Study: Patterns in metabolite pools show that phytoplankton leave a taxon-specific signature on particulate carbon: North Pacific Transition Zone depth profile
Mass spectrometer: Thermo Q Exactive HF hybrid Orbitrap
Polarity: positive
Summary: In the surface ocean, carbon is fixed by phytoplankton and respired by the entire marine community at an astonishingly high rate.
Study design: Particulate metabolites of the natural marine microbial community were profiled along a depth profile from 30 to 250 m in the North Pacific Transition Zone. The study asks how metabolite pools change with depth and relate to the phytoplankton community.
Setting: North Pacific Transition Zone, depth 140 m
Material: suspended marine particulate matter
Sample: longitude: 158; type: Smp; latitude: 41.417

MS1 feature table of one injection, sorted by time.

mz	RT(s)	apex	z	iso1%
147.055	127	4.1e4	-	-
416.987	127	4.1e4	-	-
302.196	128	1.8e5	-	-
402.137	128	6.1e4	-	-
152.128	128	5.0e4	-	-
274.151	128	4.8e4	-	-
425.178	128	3.4e4	-	-
301.176	128	3.4e4	-	-
100.051	128	3.4e4	-	-
117.102	128	7.0e4	-	-
253.191	128	5.0e4	-	-
179.118	128	4.9e4	-	-
302.139	128	4.8e4	-	-
234.912	128	4.1e4	-	-
550.708	128	4.0e4	-	-
307.154	128	3.8e4	-	-
269.035	128	3.6e4	-	-
315.043	128	3.6e4	-	-
174.103	128	3.6e4	-	-
236.910	128	3.3e4	-	-
230.175	129	1.2e5	-	-
150.103	129	1.0e5	-	-
453.343	129	8.9e4	-	-
244.263	129	6.0e4	-	-
160.133	129	5.6e4	-	-
328.624	129	5.5e4	-	-
286.165	129	5.4e4	-	-
446.865	129	4.2e4	-	-
251.984	129	3.9e4	-	-
113.084	129	3.9e4	-	-
189.002	129	3.4e4	-	-
212.164	130	1.3e5	-	-
124.076	130	1.1e5	-	-
142.123	130	6.9e4	-	-
177.113	130	6.9e4	-	-
138.091	130	6.6e4	-	-
133.086	130	6.3e4	-	-
313.044	130	4.9e4	-	-
340.260	130	4.4e4	-	-
238.914	130	4.3e4	-	-
165.139	130	4.3e4	-	-
219.142	131	7.4e4	-	-
145.076	131	5.0e4	-	-
191.118	131	4.2e4	-	-
131.162	131	4.1e4	-	-
331.201	131	3.3e4	-	-
149.060	131	3.3e4	-	-
326.844	132	1.6e5	-	-
127.075	132	1.0e5	-	-
111.081	132	5.0e4	-	-
106.065	132	4.7e4	-	-
135.097	133	9.1e4	-	-
71.061	133	3.4e4	-	-
132.081	133	3.3e4	-	-
155.107	134	1.3e5	-	-
166.102	134	1.1e5	-	-
246.170	134	1.0e5	-	-
172.097	134	7.8e4	-	-
332.186	134	4.0e4	-	-
110.080	134	3.7e4	-	-
223.094	135	2.4e5	-	-
117.070	135	1.4e5	-	-
126.091	135	1.3e5	-	-
121.065	135	1.0e5	-	-
323.146	135	4.2e4	-	-
129.070	136	1.3e5	-	-
107.049	136	4.6e4	-	-
135.080	137	9.9e4	-	-
93.070	137	9.1e4	-	-
190.097	137	6.7e4	-	-
95.050	137	4.7e4	-	-
238.119	137	4.3e4	-	-
170.118	138	1.7e5	-	-
264.159	138	1.7e5	1	20
193.134	138	1.6e5	-	-
95.086	138	1.3e5	-	-
165.102	138	1.1e5	-	-
138.103	138	1.0e5	-	-
246.134	138	7.2e4	-	-
264.108	138	5.0e4	-	-
194.093	138	4.2e4	-	-
108.056	138	4.1e4	-	-
211.108	138	4.0e4	-	-
98.097	138	3.7e4	-	-
201.112	138	2.2e5	-	-
300.192	138	2.2e5	-	-
187.144	138	2.1e5	-	-
262.165	138	2.1e5	-	-
139.087	138	2.1e5	-	-
89.060	138	1.7e5	-	-
169.086	138	1.6e5	-	-
105.070	138	1.6e5	-	-
263.111	138	1.6e5	-	-
286.128	138	1.4e5	-	-
196.144	138	1.2e5	-	-
259.255	138	1.2e5	-	-
316.285	138	1.2e5	-	-
300.181	138	1.1e5	-	-
362.217	138	8.7e4	-	-
232.119	138	8.6e4	-	-
